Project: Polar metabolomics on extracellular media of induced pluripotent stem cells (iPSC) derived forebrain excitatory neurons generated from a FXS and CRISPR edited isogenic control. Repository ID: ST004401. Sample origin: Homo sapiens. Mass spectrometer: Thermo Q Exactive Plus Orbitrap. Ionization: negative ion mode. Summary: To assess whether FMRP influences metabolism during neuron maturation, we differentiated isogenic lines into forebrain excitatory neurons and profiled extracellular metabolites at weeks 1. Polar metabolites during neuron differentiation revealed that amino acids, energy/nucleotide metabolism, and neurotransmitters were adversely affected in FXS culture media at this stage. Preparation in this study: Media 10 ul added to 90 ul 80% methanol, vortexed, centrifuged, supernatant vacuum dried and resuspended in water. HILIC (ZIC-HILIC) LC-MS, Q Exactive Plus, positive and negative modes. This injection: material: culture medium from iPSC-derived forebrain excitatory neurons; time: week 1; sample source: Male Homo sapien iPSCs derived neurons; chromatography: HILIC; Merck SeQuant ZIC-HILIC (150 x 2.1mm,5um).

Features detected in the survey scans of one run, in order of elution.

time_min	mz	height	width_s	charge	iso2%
1.17	111.008	3.9e4	10	-	-
1.20	106.036	8.7e4	13	-	-
1.20	85.003	6.5e4	9	-	-
1.20	84.044	6.1e4	44	-	-
1.20	174.086	6.0e4	10	-	-
1.20	108.027	4.9e4	7	-	-
1.20	139.006	4.8e4	38	-	-
1.20	268.925	3.7e4	12	-	-
1.20	112.998	3.4e4	6	-	-
1.20	77.013	3.4e4	9	-	-
1.22	120.032	6.1e4	55	-	-
1.25	172.957	6.9e4	109	-	-
1.25	94.037	4.8e4	22	-	-
1.30	141.020	5.7e4	9	-	-
1.30	107.060	5.3e4	23	-	-
1.30	185.070	4.4e4	7	-	-
1.30	99.055	4.4e4	6	-	-
1.30	163.025	4.3e4	32	-	-
1.30	160.087	4.2e4	9	-	-
1.30	171.030	4.2e4	9	-	-
1.30	136.039	3.6e4	7	-	-
1.30	147.019	3.5e4	6	-	-
1.32	130.929	4.6e4	20	-	-
1.32	126.055	4.0e4	12	-	-
1.32	167.107	3.0e4	7	-	-
1.37	206.068	6.2e4	31	-	-
1.37	76.987	5.9e4	12	-	-
1.37	124.059	5.4e4	32	-	-
1.37	168.077	4.6e4	6	-	-
1.37	85.039	4.0e4	10	-	-
1.37	112.984	3.6e4	10	-	-
1.37	163.014	3.6e4	6	-	-
1.37	211.082	3.5e4	6	-	-
1.39	117.020	2.2e5	19	-	-
1.39	220.084	7.8e4	4	-	-
1.39	215.068	6.7e4	70	-	-
1.39	139.014	6.4e4	48	-	-
1.39	215.105	6.3e4	9	-	-
1.39	109.051	6.1e4	12	-	-
1.39	134.059	5.4e4	16	-	-
1.39	151.014	4.1e4	13	-	-
1.39	154.025	4.0e4	6	-	-
1.39	119.975	3.9e4	6	-	-
1.39	80.010	3.3e4	7	-	-
1.39	85.003	3.2e4	9	-	-
1.39	224.069	3.2e4	4	-	-
1.39	319.143	3.1e4	4	-	-
1.39	192.066	3.1e4	7	-	-
1.39	242.116	3.0e4	4	-	-
1.42	170.996	9.4e4	118	-	-
1.44	117.927	6.0e4	57	-	-
1.44	151.039	4.3e4	28	-	-
1.47	71.012	4.6e4	22	-	-
1.47	185.154	3.8e4	6	-	-
1.49	124.014	5.8e4	12	-	-
1.49	204.052	4.9e4	17	-	-
1.49	192.041	3.6e4	6	-	-
1.49	136.039	3.6e4	9	-	-
1.51	214.109	7.9e4	61	-	-
1.51	211.097	5.6e4	81	-	-
1.51	175.098	5.3e4	29	-	-
1.51	112.003	4.9e4	29	-	-
1.51	182.056	4.9e4	9	-	-
1.51	141.020	4.8e4	17	-	-
1.51	198.041	4.3e4	15	-	-
1.51	152.038	4.1e4	6	-	-
1.54	186.067	5.8e4	12	-	-
1.54	93.019	5.7e4	54	-	-
1.54	148.014	4.5e4	6	-	-
1.54	221.068	4.1e4	10	-	-
1.54	188.065	3.5e4	13	-	-
1.54	133.991	3.2e4	9	-	-
1.56	143.070	3.9e4	31	-	-
1.59	160.087	4.9e4	29	-	-
1.59	119.975	4.0e4	6	-	-
1.59	80.010	3.8e4	13	-	-
1.61	117.020	2.3e5	22	-	-
1.61	121.003	6.7e4	10	-	-
1.61	135.044	5.0e4	7	-	-
1.61	103.029	4.3e4	19	-	-
1.61	188.939	4.2e4	9	-	-
1.61	93.027	4.1e4	15	-	-
1.61	107.039	4.0e4	9	-	-
1.61	165.030	3.5e4	10	-	-
1.64	94.037	5.4e4	19	-	-
1.64	208.062	5.2e4	15	-	-
1.64	110.071	5.2e4	15	-	-
1.64	151.014	4.3e4	19	-	-
1.64	157.086	3.6e4	15	-	-
1.64	322.142	3.1e4	4	-	-
1.66	131.060	6.3e4	6	-	-
1.66	192.077	5.6e4	10	-	-
1.66	129.045	5.2e4	9	-	-
1.66	95.979	5.0e4	10	-	-
1.66	112.984	4.6e4	7	-	-
1.66	163.025	4.2e4	13	-	-
1.66	162.041	4.2e4	15	-	-
1.66	165.018	4.1e4	19	-	-
1.66	188.046	4.0e4	13	-	-
1.66	243.064	3.4e4	7	-	-
1.66	192.041	3.2e4	13	-	-
1.68	121.029	2.4e5	55	-	-
1.68	174.086	5.1e4	12	-	-
1.68	120.032	4.9e4	9	-	-
1.68	214.092	4.7e4	15	-	-
1.68	194.056	4.4e4	16	-	-
1.68	182.056	4.3e4	9	-	-
1.68	163.014	4.1e4	7	-	-
1.68	99.925	3.1e4	7	-	-
1.71	290.029	3.2e4	4	-	-
1.73	112.998	3.7e4	25	-	-
1.76	107.037	1.5e5	9	-	-
1.76	99.055	5.4e4	22	-	-
1.76	83.032	5.4e4	22	-	-
1.76	188.939	3.4e4	7	-	-
1.76	85.003	3.4e4	12	-	-
1.78	85.998	3.6e4	7	-	-
1.78	144.044	3.5e4	6	-	-
1.81	201.041	5.6e4	20	-	-
1.81	129.045	4.3e4	6	-	-
1.81	112.984	3.7e4	9	-	-
1.83	149.035	9.8e4	33	-	-
1.83	106.036	9.4e4	13	-	-
1.83	219.088	8.5e4	71	-	-
1.83	137.071	8.0e4	48	-	-
1.83	149.071	7.7e4	19	-	-
1.83	131.060	6.8e4	10	-	-
1.83	217.084	6.8e4	44	-	-
1.83	123.038	6.2e4	17	-	-
1.83	176.093	5.6e4	20	-	-
1.83	178.025	5.0e4	6	-	-
1.83	194.056	4.8e4	7	-	-
1.83	204.052	4.6e4	9	-	-
1.83	135.044	4.5e4	12	-	-
1.83	148.014	4.2e4	12	-	-
1.83	120.043	4.1e4	6	-	-
1.83	178.081	4.0e4	16	-	-
1.83	167.045	4.0e4	10	-	-
1.83	124.039	3.9e4	7	-	-
1.85	117.020	2.0e5	10	-	-
1.85	72.992	7.0e4	49	-	-
1.85	84.044	5.8e4	33	-	-
1.85	136.998	5.8e4	89	-	-
1.85	109.051	5.5e4	20	-	-
1.85	215.105	5.4e4	7	-	-
1.85	174.030	4.8e4	7	-	-
1.85	145.059	4.7e4	23	-	-
1.85	192.088	4.6e4	19	-	-
1.85	107.031	4.6e4	12	-	-
1.85	181.072	4.3e4	10	-	-
1.85	208.062	4.0e4	6	-	-
1.85	235.083	3.3e4	4	-	-
1.85	119.975	3.2e4	10	-	-
1.88	76.987	7.4e4	23	-	-
1.88	353.200	6.8e4	9	1	-
1.88	192.077	4.2e4	9	-	-
1.88	371.112	3.2e4	7	-	-
1.88	279.164	3.0e4	10	-	-
1.88	305.141	6.7e4	7	1	-
1.90	350.126	1.1e5	9	1	-
1.90	166.017	7.5e4	119	-	-
1.90	283.138	3.1e4	9	-	-
1.91	553.285	3.1e4	7	-	-
1.93	263.129	1.3e5	9	1	23
1.93	275.169	1.2e5	8	1	-
1.93	171.030	4.5e4	15	-	-
1.93	136.039	4.4e4	6	-	-
1.93	279.127	3.4e4	7	-	-
1.93	157.086	3.2e4	9	-	-
1.93	237.117	3.2e4	6	-	-
1.95	151.039	4.6e4	20	-	-
1.95	299.149	3.7e4	13	-	-
1.95	188.065	3.6e4	7	-	-
1.95	281.143	3.0e4	9	-	-
1.96	253.217	1.8e5	9	-	-
1.96	447.135	4.7e4	9	-	-
1.97	241.217	1.1e5	10	-	-
1.97	228.205	9.4e4	10	-	-
1.97	251.202	9.2e4	11	-	-
1.97	139.061	5.5e4	15	-	-
1.97	309.154	3.0e4	9	-	-
1.98	494.144	3.6e4	7	-	-
2.00	225.186	2.5e5	8	-	-
2.00	213.186	1.9e5	10	-	-
2.00	269.131	1.3e5	10	-	-
2.00	249.186	1.2e5	9	-	-
2.00	121.003	7.6e4	17	-	-
2.00	239.201	7.4e4	8	-	-
2.00	640.400	6.1e4	8	-	-
2.00	214.109	5.3e4	7	-	-
2.00	163.069	5.2e4	6	-	-
2.00	353.049	4.8e4	6	-	-
2.00	530.103	4.8e4	4	-	-
2.00	174.086	4.8e4	7	-	-
2.00	223.028	4.0e4	10	-	-
2.00	258.111	3.5e4	3	-	-
2.00	252.073	3.5e4	6	-	-
2.00	497.167	3.3e4	7	-	-
2.00	241.072	2.1e5	10	2	-
2.00	269.212	8.4e4	7	-	-
